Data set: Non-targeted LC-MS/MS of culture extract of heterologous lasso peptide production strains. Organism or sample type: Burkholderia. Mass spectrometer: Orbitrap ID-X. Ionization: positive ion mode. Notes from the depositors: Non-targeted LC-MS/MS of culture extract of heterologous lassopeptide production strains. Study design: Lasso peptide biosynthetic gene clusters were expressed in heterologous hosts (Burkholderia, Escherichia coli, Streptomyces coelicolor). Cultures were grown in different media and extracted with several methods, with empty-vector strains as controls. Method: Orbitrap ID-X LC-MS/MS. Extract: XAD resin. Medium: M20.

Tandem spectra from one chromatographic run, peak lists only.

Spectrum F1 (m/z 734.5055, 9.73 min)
87.0453(33)
89.0609(100)
101.0611(9)
102.0690(11)
117.0927(8)
124.0825(7)
129.0929(5)
131.0723(5)
133.0880(74)
147.1042(4)
155.1014(8)
177.1152(34)
199.1287(14)
221.1423(14)

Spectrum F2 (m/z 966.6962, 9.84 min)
101.0594(8)
115.0754(4)
117.0906(10)
129.0908(4)
131.0699(15)
133.0857(76)
147.1012(5)
175.0966(4)
175.1326(4)
177.1122(100)
195.1225(13)
233.1757(4)
235.1544(37)
293.1971(6)

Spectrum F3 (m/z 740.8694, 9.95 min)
85.1024(17)
87.0453(43)
88.0771(7)
89.0610(100)
102.0692(16)
114.0931(10)
117.0929(17)
124.0824(6)
132.1041(22)
133.0881(63)
155.1015(8)
176.1312(33)
177.1153(40)
194.1424(9)
220.1587(28)
221.1431(12)
264.1856(19)
308.2129(13)

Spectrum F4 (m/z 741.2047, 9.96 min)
85.1022(9)
87.0453(35)
88.0770(5)
89.0609(100)
102.0690(18)
117.0928(12)
124.0825(9)
131.0720(5)
132.1040(15)
133.0880(73)
155.1015(10)
176.1310(20)
177.1152(36)
199.1291(10)
220.1584(16)
221.1426(19)
264.1855(11)
308.2123(6)

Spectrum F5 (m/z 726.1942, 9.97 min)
85.1024(21)
87.0453(43)
88.0769(9)
89.0609(100)
99.1179(6)
102.0690(22)
103.0404(19)
114.0929(12)
117.0928(17)
124.0826(18)
132.1040(33)
133.0879(56)
176.1311(49)
177.1151(32)
220.1584(41)
221.1421(9)
264.1857(27)
308.2129(18)

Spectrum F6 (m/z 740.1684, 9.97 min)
85.1024(6)
87.0452(37)
89.0609(100)
102.0690(24)
113.0614(5)
117.0926(13)
124.0825(15)
132.1038(7)
133.0880(73)
146.0960(7)
155.1014(12)
176.1310(20)
177.1152(43)
199.1288(16)
220.1583(13)
221.1424(23)
264.1857(8)
265.1695(5)

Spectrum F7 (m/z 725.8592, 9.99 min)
85.1023(18)
87.0453(44)
89.0609(100)
90.0643(9)
102.0690(20)
114.0929(12)
117.0928(19)
124.0825(12)
132.1039(20)
133.0880(75)
155.1014(11)
176.1311(57)
177.1152(46)
199.1289(12)
220.1584(35)
221.1425(19)
264.1855(26)
308.2130(12)

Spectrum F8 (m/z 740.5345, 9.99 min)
85.1029(28)
87.0458(45)
89.0545(14)
89.0615(100)
102.0695(19)
114.0938(14)
117.0933(19)
124.0837(11)
132.1048(30)
133.0887(66)
155.1026(12)
176.1322(80)
177.1162(42)
194.1423(9)
220.1597(52)
221.1433(12)
264.1869(37)
308.2140(17)

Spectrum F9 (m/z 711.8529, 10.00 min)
85.1022(22)
87.0452(35)
88.0767(9)
89.0609(100)
99.1178(8)
102.0691(12)
114.0928(12)
115.0765(9)
117.0925(21)
124.0819(8)
132.1039(22)
133.0878(54)
176.1308(54)
177.1152(35)
194.1415(8)
220.1581(39)
264.1852(30)
308.2126(15)

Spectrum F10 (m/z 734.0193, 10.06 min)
85.0659(10)
87.0452(52)
87.0635(8)
89.0609(100)
101.0611(17)
102.0689(20)
103.0768(10)
115.0771(10)
117.0928(25)
124.0824(10)
129.0929(11)
133.0879(57)
147.1039(9)
173.1199(8)
175.1358(8)
176.1313(7)
177.1151(20)
592.5495(17)

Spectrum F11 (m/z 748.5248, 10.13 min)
87.0452(27)
89.0609(100)
102.0690(15)
117.0927(8)
124.0825(9)
131.0722(5)
133.0880(75)
155.1015(12)
177.1151(35)
199.1286(21)
221.1423(15)
265.1694(4)
283.1808(5)
309.1968(5)
353.2234(4)

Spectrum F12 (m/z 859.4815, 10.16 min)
113.9846(18)
131.9952(42)
157.9745(28)
159.9901(60)
175.9851(25)
202.0008(29)
245.9908(45)
264.0012(19)
265.1463(19)
273.9948(14)
324.2197(12)
368.2098(31)
414.2155(47)
456.1895(32)
458.2047(100)
476.2151(22)
629.2571(60)
859.4791(62)

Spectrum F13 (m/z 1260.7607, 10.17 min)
131.9952(13)
157.9746(5)
159.9902(12)
175.9852(7)
178.0010(4)
202.0009(6)
245.9909(10)
264.0015(8)
265.1464(5)
368.2097(10)
414.2159(12)
456.1906(6)
458.2050(24)
474.1998(5)
476.2153(11)
499.2305(4)
629.2571(25)
859.4797(100)

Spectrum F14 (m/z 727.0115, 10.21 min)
87.0454(37)
89.0610(100)
102.0692(15)
114.0926(6)
117.0927(9)
120.9682(7)
124.0825(8)
132.1039(7)
133.0882(78)
134.0909(6)
155.1017(9)
164.0114(13)
176.1314(11)
177.1154(33)
220.1586(8)
221.1424(16)
308.2110(6)
382.4496(19)

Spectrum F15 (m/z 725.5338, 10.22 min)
85.1024(41)
87.0453(41)
88.0770(14)
89.0611(67)
99.1184(11)
102.0691(10)
114.0931(23)
115.0770(8)
117.0929(24)
132.1041(37)
133.0881(30)
176.1313(100)
177.1155(17)
194.1422(15)
220.1586(85)
264.1858(51)
308.2132(23)
352.2395(12)

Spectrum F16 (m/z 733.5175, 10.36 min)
87.0452(28)
89.0609(100)
102.0689(15)
115.0771(5)
117.0927(15)
124.0825(10)
131.0723(6)
133.0879(80)
155.1015(13)
175.1358(5)
177.1151(38)
199.1286(24)
221.1422(13)
243.1558(5)
283.1807(5)
309.1965(7)
353.2234(5)
592.5496(14)

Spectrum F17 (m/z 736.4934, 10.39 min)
87.0453(21)
89.0609(100)
90.0644(5)
117.0927(7)
133.0880(65)
134.0914(5)
144.0792(18)
166.0927(17)
177.1152(28)
188.1063(14)
210.1199(19)
221.1423(10)
283.1800(11)
437.2450(5)

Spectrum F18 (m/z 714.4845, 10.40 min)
87.0453(23)
89.0610(100)
90.0643(5)
102.0690(5)
117.0928(8)
131.0724(5)
133.0880(66)
134.0916(4)
144.0791(12)
166.0928(13)
177.1152(29)
188.1063(18)
210.1199(5)
221.1422(11)
232.1336(6)
283.1809(9)
393.2202(5)

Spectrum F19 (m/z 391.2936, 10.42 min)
137.0683(38)
179.0791(11)
391.2934(100)

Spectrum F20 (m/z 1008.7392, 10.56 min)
101.0594(24)
103.0750(100)
115.0751(9)
117.0907(16)
161.1171(46)
175.1329(6)
219.1593(17)
233.1752(7)
1008.7413(10)

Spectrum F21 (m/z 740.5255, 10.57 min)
87.0390(4)
87.0457(27)
89.0545(16)
89.0615(100)
102.0695(15)
117.0934(10)
124.0832(10)
131.0730(6)
133.0761(10)
133.0887(79)
155.1023(16)
177.1161(48)
199.1298(5)
221.1437(31)
265.1714(5)
309.1979(5)
353.2255(8)
499.3240(5)

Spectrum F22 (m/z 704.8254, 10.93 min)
81.0714(10)
83.0871(6)
87.0457(15)
89.0545(7)
89.0615(45)
95.0874(13)
97.1031(4)
102.0695(10)
109.1034(6)
117.0934(7)
124.0833(6)
133.0886(37)
155.1024(7)
177.1161(22)
199.1298(9)
221.1436(12)
563.4091(4)
563.5178(100)

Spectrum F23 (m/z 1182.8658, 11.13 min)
115.0761(27)
117.0917(36)
141.0925(4)
143.0952(5)
143.1068(10)
161.1184(100)
175.1345(17)
206.1355(6)
219.1610(51)
233.1767(17)
277.2009(9)
291.2180(7)
308.8728(6)
393.2870(9)
1182.8711(32)

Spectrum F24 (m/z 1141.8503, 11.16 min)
115.0750(53)
116.0783(14)
117.0905(100)
118.0940(30)
119.0956(9)
126.8602(9)
175.1324(69)
176.1357(24)
177.1379(10)
233.1738(40)
234.1769(25)
291.2158(9)
784.0003(10)
1060.1833(19)

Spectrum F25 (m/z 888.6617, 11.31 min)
97.0643(16)
99.0800(23)
115.0749(42)
116.0781(5)
117.0905(48)
118.0941(5)
157.1217(6)
175.1324(24)
176.1363(5)
233.1746(14)
234.1776(6)
622.4568(4)
721.5054(100)

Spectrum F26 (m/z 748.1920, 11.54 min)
87.0452(26)
89.0609(100)
90.0643(8)
102.0690(10)
103.0768(5)
115.0769(4)
117.0926(12)
124.0825(6)
131.0724(6)
133.0880(69)
134.0914(7)
155.1015(9)
177.1151(31)
199.1285(13)
221.1422(14)
243.1559(5)
265.1699(4)

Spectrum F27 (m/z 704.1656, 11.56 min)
87.0453(24)
89.0609(100)
90.0643(7)
102.0689(13)
115.0770(5)
117.0927(12)
124.0824(7)
131.0723(5)
133.0880(71)
134.0913(8)
155.1015(12)
177.1152(32)
199.1288(11)
221.1423(19)
233.1793(5)
563.5143(11)

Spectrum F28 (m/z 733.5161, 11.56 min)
87.0458(23)
89.0545(16)
89.0615(100)
90.0650(10)
102.0696(7)
115.0778(6)
117.0935(19)
133.0762(10)
133.0887(77)
134.0923(9)
155.1026(6)
175.1367(7)
177.1162(22)
199.1298(6)
221.1436(12)
233.1806(5)
547.3475(5)
548.3504(10)

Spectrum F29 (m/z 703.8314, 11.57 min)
87.0453(21)
89.0609(100)
90.0643(9)
102.0690(7)
117.0927(9)
124.0825(5)
131.0723(5)
133.0880(71)
134.0914(8)
155.1015(8)
177.1152(29)
199.1287(7)
221.1423(16)
283.1809(4)
503.3149(6)
504.3190(8)

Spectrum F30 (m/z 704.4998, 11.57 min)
87.0452(20)
89.0608(100)
90.0643(12)
102.0689(12)
117.0927(12)
124.0822(6)
131.0722(6)
133.0878(66)
134.0912(10)
155.1013(7)
177.1149(27)
199.1287(7)
221.1421(18)
265.1695(4)
504.3191(5)
505.3225(8)
563.5139(26)

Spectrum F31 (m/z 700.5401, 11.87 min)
87.0457(24)
89.0614(45)
97.0667(11)
97.1031(10)
99.0824(12)
101.0981(15)
105.0025(28)
115.0777(30)
115.1140(45)
117.0830(14)
117.0934(99)
133.0886(35)
173.1575(100)
175.1368(40)
177.1164(9)
231.2002(10)
233.1803(34)
427.3175(10)

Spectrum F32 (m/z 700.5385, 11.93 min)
81.0708(7)
87.0452(26)
89.0608(42)
97.0658(6)
97.1024(7)
101.0974(14)
105.0018(29)
115.0770(26)
115.1133(48)
117.0926(100)
133.0879(32)
173.1564(98)
175.1357(36)
231.1998(13)
233.1789(34)
291.2222(9)
427.3097(7)
459.2879(8)

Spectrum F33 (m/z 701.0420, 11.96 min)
87.0452(27)
89.0541(8)
89.0609(44)
97.1024(10)
99.0818(15)
101.0975(14)
105.0020(21)
115.0769(29)
115.1133(46)
117.0927(100)
118.0955(8)
133.0878(30)
173.1565(93)
174.1599(11)
175.1358(32)
177.1151(11)
233.1788(30)
291.2220(10)

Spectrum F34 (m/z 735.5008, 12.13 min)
89.0614(5)
165.0923(16)
167.1080(26)
309.1686(5)
309.2116(53)
451.2359(5)
451.3148(100)
593.4179(60)

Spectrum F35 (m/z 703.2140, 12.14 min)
87.0453(12)
89.0610(100)
90.0643(10)
133.0881(61)
134.0914(11)
177.1153(13)
223.0680(4)
355.0771(8)
356.0778(11)
360.0359(4)
503.3160(11)
504.3197(17)

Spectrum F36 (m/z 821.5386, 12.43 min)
89.0594(24)
133.0857(22)
177.1120(4)
253.1412(8)
263.1981(91)
307.1880(100)
395.2404(20)
537.3390(92)
679.4377(57)
821.5411(15)

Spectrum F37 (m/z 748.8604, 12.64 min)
87.0452(26)
89.0608(100)
90.0642(14)
102.0685(8)
117.0926(11)
124.0818(7)
131.0716(5)
133.0878(61)
134.0912(11)
167.9811(8)
177.1152(14)
209.1912(5)
447.3007(6)
505.3414(12)
548.3406(5)
549.3483(7)
563.3854(11)
621.4241(7)

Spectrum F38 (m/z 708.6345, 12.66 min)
85.1024(6)
87.0452(17)
89.0609(100)
117.0926(26)
131.0719(5)
133.0879(58)
177.1151(17)
195.1260(5)
199.1283(5)
221.1423(9)
239.1524(5)
327.2067(15)
383.1471(7)
439.2122(24)
495.2751(65)
551.3393(36)
607.4026(29)
663.4666(25)

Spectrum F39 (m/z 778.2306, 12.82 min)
149.0444(28)
223.0636(34)
281.0512(32)
285.0101(48)
287.0079(22)
299.0621(62)
301.0602(32)
355.0699(100)
356.0703(58)
357.0680(86)
359.0284(39)
360.0284(23)
361.0260(41)
371.1021(30)
372.1025(20)
373.0988(30)
429.0888(20)
431.0880(32)

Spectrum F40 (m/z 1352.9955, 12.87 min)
157.1223(100)
159.1381(4)
175.1330(10)
215.1651(10)
233.1760(11)
1353.0103(29)

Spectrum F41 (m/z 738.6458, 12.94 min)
87.0452(15)
89.0609(100)
102.0686(6)
117.0928(6)
133.0880(61)
177.1153(16)
221.1415(5)
283.1805(5)
327.2052(4)
371.2350(43)
563.3869(5)
621.4305(5)
738.6559(13)

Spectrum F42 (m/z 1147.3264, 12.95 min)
149.0449(24)
223.0635(12)
225.0437(11)
268.9788(18)
281.0522(25)
285.0107(39)
286.0133(11)
299.0630(41)
300.0632(15)
341.0186(20)
342.0205(11)
355.0706(100)
356.0715(39)
359.0289(49)
360.0306(17)
371.1028(19)
429.0923(24)
430.0912(18)

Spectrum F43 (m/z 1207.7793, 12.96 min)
187.0703(72)
189.0859(44)
331.1855(17)
351.1517(17)
353.1672(85)
355.1829(30)
495.2666(29)
497.2822(55)
637.3647(4)
639.3810(82)
781.4794(90)
923.5779(100)
1065.6752(17)

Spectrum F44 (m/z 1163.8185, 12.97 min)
165.0882(11)
167.1041(21)
309.2036(48)
451.3024(100)
593.4009(82)

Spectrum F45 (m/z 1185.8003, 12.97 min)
187.0705(41)
189.0861(91)
331.1852(100)
451.3016(8)
473.2839(67)
593.4006(6)
615.3821(9)
1185.8124(4)

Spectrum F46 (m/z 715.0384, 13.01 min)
87.0453(14)
89.0609(8)
97.0661(26)
99.0818(54)
101.0975(15)
115.0770(84)
116.0805(6)
117.0927(49)
133.0881(6)
157.1248(100)
158.1283(12)
159.1402(6)
175.1359(29)
215.1681(12)
233.1789(34)
234.1829(5)
291.2222(9)
349.2649(6)

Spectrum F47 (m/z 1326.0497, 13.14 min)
120.9659(7)
233.0914(16)
345.2159(23)
457.3410(100)

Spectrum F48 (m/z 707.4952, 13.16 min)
87.0452(5)
89.0608(8)
115.0770(8)
117.0926(7)
133.0879(6)
157.1246(5)
383.1483(6)
384.1513(5)
439.2114(19)
440.2149(26)
495.2747(38)
496.2780(71)
551.3392(16)
552.3422(46)
607.4035(9)
608.4056(41)
664.4691(33)
707.5036(100)

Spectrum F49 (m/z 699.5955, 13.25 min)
83.0867(7)
85.1024(10)
89.0069(6)
97.1026(10)
105.0021(100)
111.1186(6)
429.3125(14)
699.6004(6)

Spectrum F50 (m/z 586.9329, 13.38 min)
81.0308(4)
87.0435(5)
89.0593(100)
90.0627(15)
91.0640(4)
115.1114(10)
117.0904(9)
133.0855(54)
134.0889(16)
173.1534(25)
177.1119(13)
371.2300(14)
372.2315(14)
373.2333(13)
429.2824(5)

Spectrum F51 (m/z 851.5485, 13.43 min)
141.0518(12)
283.1515(100)
425.2510(89)
567.3498(58)
709.4472(40)
851.5476(9)

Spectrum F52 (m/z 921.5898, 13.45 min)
211.0939(93)
353.1931(100)
495.2922(93)
637.3911(69)
779.4900(50)

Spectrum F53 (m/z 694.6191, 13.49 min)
87.0437(5)
89.0593(100)
133.0855(66)
177.1118(13)
239.1487(4)
283.1758(6)
327.2013(67)
694.6188(11)

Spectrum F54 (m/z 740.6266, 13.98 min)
87.0458(16)
89.0546(17)
89.0615(100)
95.0875(39)
101.0618(11)
109.1036(18)
133.0888(75)
151.1516(15)
177.1163(12)
221.1440(14)
239.1549(23)
467.4211(48)
481.4376(65)
495.4539(18)
509.4699(20)
523.4856(14)
537.5012(30)
611.4896(13)
